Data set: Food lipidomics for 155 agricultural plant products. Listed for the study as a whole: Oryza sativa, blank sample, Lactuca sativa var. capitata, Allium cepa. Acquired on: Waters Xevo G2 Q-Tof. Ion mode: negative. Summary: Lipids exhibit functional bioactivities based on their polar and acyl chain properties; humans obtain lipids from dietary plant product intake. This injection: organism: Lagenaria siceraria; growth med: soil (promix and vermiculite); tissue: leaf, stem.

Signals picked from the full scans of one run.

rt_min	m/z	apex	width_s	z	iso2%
6.50	199.806	5.3e2	5	-	-
6.50	756.446	2.4e2	2	-	-
6.51	195.812	5.5e2	2	-	-
6.51	549.535	3.1e2	6	-	-
6.51	320.717	2.8e2	5	-	-
6.51	938.553	6.3e2	2	-	-
6.51	857.677	4.6e2	5	-	-
6.51	868.598	2.0e2	5	-	-
6.51	867.686	1.9e2	2	-	-
6.52	693.454	6.8e2	8	-	-
6.52	857.664	5.3e2	2	-	-
6.52	142.882	2.8e2	2	-	-
6.52	1105.750	2.1e2	1	-	-
6.52	913.644	2.0e2	4	-	-
6.52	937.539	4.7e2	5	-	-
6.52	954.594	4.4e2	3	-	-
6.52	127.050	2.8e2	2	-	-
6.52	826.633	2.6e2	5	-	-
6.52	550.522	2.5e2	3	-	-
6.52	925.699	2.2e2	4	-	-
6.53	952.624	3.6e2	6	-	-
6.53	106.043	2.3e2	4	-	-
6.53	134.896	2.3e2	6	-	-
6.54	912.627	2.7e2	6	-	-
6.54	672.457	2.4e2	5	-	-
6.55	952.643	6.7e2	4	1	-
6.55	914.691	2.8e2	4	-	-
6.55	187.941	2.4e2	4	-	-
6.56	142.883	4.8e2	2	-	-
6.56	952.525	2.1e2	6	-	-
6.57	922.661	3.6e2	4	1	-
6.57	695.457	3.1e2	3	-	-
6.57	694.449	2.7e2	7	-	-
6.57	322.723	2.6e2	6	-	-
6.58	299.203	4.5e2	7	-	-
6.58	870.617	3.5e2	6	-	-
6.58	765.614	2.5e2	4	-	-
6.58	219.849	4.6e2	6	-	-
6.58	939.532	2.4e2	8	-	-
6.58	923.651	2.3e2	5	-	-
6.58	842.588	2.2e2	5	-	-
6.59	148.053	2.4e2	3	-	-
6.60	826.641	2.6e2	3	-	-
6.61	587.501	5.2e2	4	-	-
6.61	121.041	2.2e2	6	-	-
6.62	740.672	7.5e2	3	-	-
6.62	608.497	5.8e2	6	1	-
6.63	938.539	4.6e2	5	-	-
6.63	705.479	2.6e2	4	-	-
6.64	692.435	5.5e2	3	-	-
6.64	757.675	5.3e2	5	1	-
6.64	322.715	2.5e2	4	-	-
6.64	1033.784	3.9e2	5	-	-
6.65	693.449	6.4e2	5	-	-
6.65	981.764	6.2e2	4	-	-
6.65	951.515	2.5e2	2	-	-
6.65	983.767	1.9e2	2	-	-
6.65	879.662	4.9e2	3	-	-
6.65	159.980	2.5e2	3	-	-
6.65	1060.786	2.3e2	5	-	-
6.65	221.848	2.3e2	2	-	-
6.65	180.840	6.5e2	4	-	-
6.65	889.702	6.1e2	4	-	-
6.65	144.880	4.8e2	2	-	-
6.65	878.687	3.5e2	3	-	-
6.65	1058.794	3.4e2	2	-	-
6.65	696.466	3.4e2	1	-	-
6.65	870.601	3.3e2	2	-	-
6.65	905.698	1.9e2	3	-	-
6.66	856.674	4.8e2	1	-	-
6.66	136.048	4.4e2	2	-	-
6.66	255.825	2.2e2	2	-	-
6.66	740.677	6.7e2	2	-	-
6.66	144.883	2.9e2	2	-	-
6.66	1466.903	2.5e2	6	-	-
6.66	101.934	2.2e2	1	-	-
6.67	764.609	5.7e2	8	-	-
6.67	877.675	5.1e2	3	-	-
6.67	904.702	3.9e2	3	-	-
6.67	543.531	3.4e2	3	-	-
6.67	221.843	3.0e2	4	-	-
6.67	542.533	6.9e2	6	1	-
6.67	248.921	4.4e2	2	-	-
6.67	937.537	4.3e2	2	-	-
6.67	939.523	3.7e2	2	-	-
6.67	982.767	2.8e2	2	-	-
6.67	137.009	2.7e2	4	-	-
6.67	734.445	2.1e2	2	-	-
6.68	1057.804	4.9e2	3	-	-
6.68	694.453	2.8e2	3	-	-
6.68	322.720	3.5e2	2	-	-
6.68	696.469	2.9e2	2	-	-
6.69	752.681	2.9e2	3	-	-
6.69	1442.909	2.6e2	3	-	-
6.69	800.550	2.4e2	2	-	-
6.69	101.933	2.2e2	3	-	-
6.69	871.621	2.8e2	4	-	-
6.69	107.025	2.4e2	2	-	-
6.69	951.527	2.3e2	3	-	-
6.70	904.676	2.1e2	2	-	-
